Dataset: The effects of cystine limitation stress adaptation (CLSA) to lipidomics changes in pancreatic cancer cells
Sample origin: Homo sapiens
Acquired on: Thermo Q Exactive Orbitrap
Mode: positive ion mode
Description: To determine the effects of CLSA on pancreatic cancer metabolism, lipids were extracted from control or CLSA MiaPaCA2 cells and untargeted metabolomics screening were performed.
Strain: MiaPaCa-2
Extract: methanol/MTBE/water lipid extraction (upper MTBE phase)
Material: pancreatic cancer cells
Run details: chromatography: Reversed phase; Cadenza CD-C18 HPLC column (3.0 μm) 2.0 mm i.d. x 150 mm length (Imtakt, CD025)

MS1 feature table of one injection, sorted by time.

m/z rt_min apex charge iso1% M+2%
409.2808 2.38 2.9e6 - - -
344.2795 2.38 2.6e6 - - -
358.2951 2.38 2.1e6 1 17 -
479.3593 2.38 2.0e6 - - -
386.3264 2.38 1.8e6 - - -
286.2377 2.38 1.6e6 - - -
438.2711 2.38 1.5e6 - - -
291.0894 2.38 1.3e6 - - -
248.1856 2.38 1.2e6 - - -
522.3650 2.38 1.2e6 - - -
245.1747 2.38 1.2e6 - - -
231.1590 2.38 9.7e5 - - -
310.2013 2.38 6.9e5 - - -
152.0707 2.38 5.6e5 - - -
384.3472 2.38 5.2e5 - - -
229.1798 2.38 4.7e5 - - -
490.3375 2.38 4.7e5 - - -
492.2807 2.38 4.5e5 - - -
374.3268 2.38 3.9e5 - - -
400.3421 2.43 2.9e6 1 28 -
356.3157 2.43 2.2e6 - - -
428.1984 2.43 2.0e6 - - -
299.2217 2.43 1.9e6 - - -
327.0778 2.43 1.7e6 - - -
314.2688 2.43 1.5e6 - - -
328.2846 2.43 1.4e6 - - -
332.2793 2.43 1.2e6 - - -
370.2951 2.43 1.1e6 - - -
243.1954 2.43 1.1e6 - - -
258.2427 2.43 8.8e5 - - -
407.2833 2.43 6.5e5 - - -
466.2649 2.43 6.4e5 - - -
386.1516 2.43 5.9e5 - - -
372.3471 2.43 5.2e5 - - -
270.2428 2.43 4.4e5 - - -
352.2609 2.47 2.9e6 - - -
400.2955 2.47 2.5e6 - - -
288.2896 2.47 2.1e6 - - -
214.2529 2.47 1.9e6 - - -
392.2279 2.47 1.9e6 - - -
300.2534 2.47 1.5e6 - - -
386.2796 2.47 1.5e6 - - -
328.3209 2.47 1.2e6 - - -
376.3056 2.47 9.7e5 - - -
250.2166 2.47 5.9e5 - - -
377.2365 2.47 4.0e5 - - -
272.2584 2.52 2.9e6 - - -
201.1486 2.52 1.6e6 - - -
302.1387 2.52 1.1e6 - - -
413.2298 2.52 5.8e5 - - -
277.1797 2.52 5.3e5 - - -
402.3579 2.52 4.8e5 - - -
230.2479 2.55 4.5e6 - - -
514.3510 2.55 6.1e5 - - -
212.2372 2.55 5.8e5 - - -
452.3217 2.57 1.9e6 - - -
388.2118 2.57 1.7e6 - - -
197.2013 2.57 4.0e5 - - -
343.1539 2.61 5.1e6 1 28 -
163.0753 2.61 3.9e6 - - -
304.4695 2.61 2.0e6 - - -
342.2637 2.61 1.8e6 - - -
229.2275 2.61 6.9e5 - - -
402.2276 2.64 3.5e6 1 31 -
416.2431 2.64 2.5e6 1 24 -
325.2373 2.64 4.8e5 - - -
270.1487 2.69 3.8e6 1 22 -
430.2586 2.69 2.8e6 - - -
451.3139 2.69 1.8e6 2 46 -
884.5932 2.69 1.2e6 1 74 -
371.2694 2.69 1.1e6 - - -
494.2961 2.69 9.1e5 - - -
244.2635 2.69 8.0e5 - - -
473.8284 2.69 6.9e5 - - -
365.1360 2.69 6.7e5 - - -
281.2112 2.69 4.8e5 - - -
179.1066 2.69 4.5e5 - - -
330.1699 2.73 5.1e6 - - -
796.5416 2.73 4.5e6 1 54 -
358.2012 2.73 2.7e6 - - -
362.2537 2.73 2.3e6 - - -
840.5682 2.73 2.2e6 1 55 -
259.1903 2.73 1.1e6 - - -
444.3684 2.73 1.0e6 - - -
316.1211 2.73 7.0e5 - - -
495.3398 2.73 6.9e5 - - -
434.2390 2.73 5.9e5 - - -
376.1966 2.73 5.7e5 - - -
306.2063 2.73 4.8e5 - - -
166.1226 2.73 4.8e5 - - -
444.2956 2.73 4.6e5 - - -
386.2326 2.77 5.1e6 - - -
462.3063 2.77 2.7e6 1 19 -
406.2801 2.77 2.6e6 1 31 -
404.2643 2.77 2.1e6 - - -
429.3011 2.77 1.9e6 2 56 -
446.3115 2.77 1.9e6 - - -
388.2693 2.77 1.7e6 - - -
343.2478 2.77 1.3e6 - - -
378.2485 2.77 1.3e6 - - -
